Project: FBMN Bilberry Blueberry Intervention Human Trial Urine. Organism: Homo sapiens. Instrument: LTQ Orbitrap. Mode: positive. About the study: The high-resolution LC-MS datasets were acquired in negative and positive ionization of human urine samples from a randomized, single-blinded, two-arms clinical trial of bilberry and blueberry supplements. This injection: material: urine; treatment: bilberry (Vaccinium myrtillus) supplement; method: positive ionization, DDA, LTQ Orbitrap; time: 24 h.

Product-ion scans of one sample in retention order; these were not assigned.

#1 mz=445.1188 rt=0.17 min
ABUNDANT	341.365 429.087
LESS ABUNDANT	128.909 128.918 128.953 128.986 129.003 192.807 262.819 343.274
LOW ABUNDANCE	120.090 128.939 129.075 129.108 129.119 143.032 170.979 192.783 192.886 208.090 208.165 219.820 285.261 318.308 318.357 341.021 433.463 439.529

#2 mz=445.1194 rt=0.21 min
ABUNDANT	341.341 429.088
LESS ABUNDANT	128.930 128.949 128.957 128.991 129.008 143.039 192.814 262.834 343.291
LOW ABUNDANCE	128.886 128.919 128.982 129.016 143.028 168.214 170.980 191.775 192.888 209.218 240.205 318.281 318.329 341.019 341.229 341.289 341.386

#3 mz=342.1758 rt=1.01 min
ABUNDANT	211.143 229.118
LESS ABUNDANT	227.063
LOW ABUNDANCE	128.864 128.877 128.895 128.923 128.936 128.948 128.958 143.027 245.111 262.824 282.145 318.350 324.129 325.063

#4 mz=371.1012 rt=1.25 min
ABUNDANT	341.372 355.069
LESS ABUNDANT	94.898 128.850 128.893 128.944 262.814 270.226 343.266
LOW ABUNDANCE	120.104 128.882 128.917 128.925 128.951 128.964 128.975 128.993 129.005 129.017 149.000 170.980 172.950 172.962 196.866 270.255 318.274 348.939 352.985

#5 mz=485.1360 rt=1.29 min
ABUNDANT	298.052
LESS ABUNDANT	341.362 467.231
LOW ABUNDANCE	120.105 120.120 128.841 128.855 128.866 128.880 128.905 128.922 128.926 128.942 172.967 177.032 235.019 262.818 270.255 280.327 318.234 318.291 341.308 343.275 348.929 352.978 353.053 387.000 474.927

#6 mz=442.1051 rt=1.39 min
ABUNDANT	285.069 341.345
LESS ABUNDANT	128.907 262.818 313.064 343.269
LOW ABUNDANCE	128.832 128.843 128.854 128.865 128.929 128.955 128.963 128.999 129.005 143.021 192.807 266.140 267.059 278.846 282.109 309.066 318.264 321.975 327.077 353.162 353.220 353.272

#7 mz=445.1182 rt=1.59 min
ABUNDANT	341.334 429.088
LESS ABUNDANT	128.863 128.892 128.949 262.823 343.279
LOW ABUNDANCE	110.993 115.107 120.112 128.851 128.874 128.885 128.905 129.001 131.041 135.132 143.024 186.975 192.800 192.831 194.081 270.268 318.127 318.173 318.247 318.351 341.021

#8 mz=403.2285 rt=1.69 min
ABUNDANT	288.202
LESS ABUNDANT	290.133 341.356
LOW ABUNDANCE	128.862 128.871 128.892 128.906 128.934 128.953 128.982 128.997 129.003 129.014 129.056 129.099 143.031 182.054 192.789 192.828 262.836 318.672 327.022 341.314 343.291 348.920 353.175 353.208 361.679

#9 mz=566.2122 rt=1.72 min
ABUNDANT	290.134 341.355
LESS ABUNDANT	192.777 226.117 262.833 272.124 467.254
LOW ABUNDANCE	156.980 192.808 192.854 192.935 193.234 213.773 277.085 279.255 280.015 301.860 307.674 308.276 308.297 318.770 341.246 342.180 343.292 348.930 353.194 433.382 474.921

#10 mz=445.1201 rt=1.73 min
ABUNDANT	271.080 341.335
LESS ABUNDANT	128.886 128.892 143.030 192.767 253.069 262.822 343.279 431.088
LOW ABUNDANCE	128.905 128.931 128.960 128.977 128.992 129.040 192.798 192.873 282.128 341.228 341.280 348.929

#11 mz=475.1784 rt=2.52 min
ABUNDANT	249.084
LESS ABUNDANT	341.303 343.264 467.217
LOW ABUNDANCE	120.112 128.836 128.847 128.860 128.877 128.895 128.919 128.963 129.005 129.050 169.052 170.983 207.789 210.090 262.812 270.258 302.872 318.269 352.999 373.411 398.302 409.348 442.291 457.148

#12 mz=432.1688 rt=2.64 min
ABUNDANT	186.105 230.095 341.313
LESS ABUNDANT	128.829 128.869 128.904 262.815 343.267 388.179
LOW ABUNDANCE	120.138 128.850 128.889 128.937 128.980 129.004 129.025 140.051 142.976 192.785 233.291 270.241 283.191 285.333 318.223 321.917 341.205 348.925 408.359
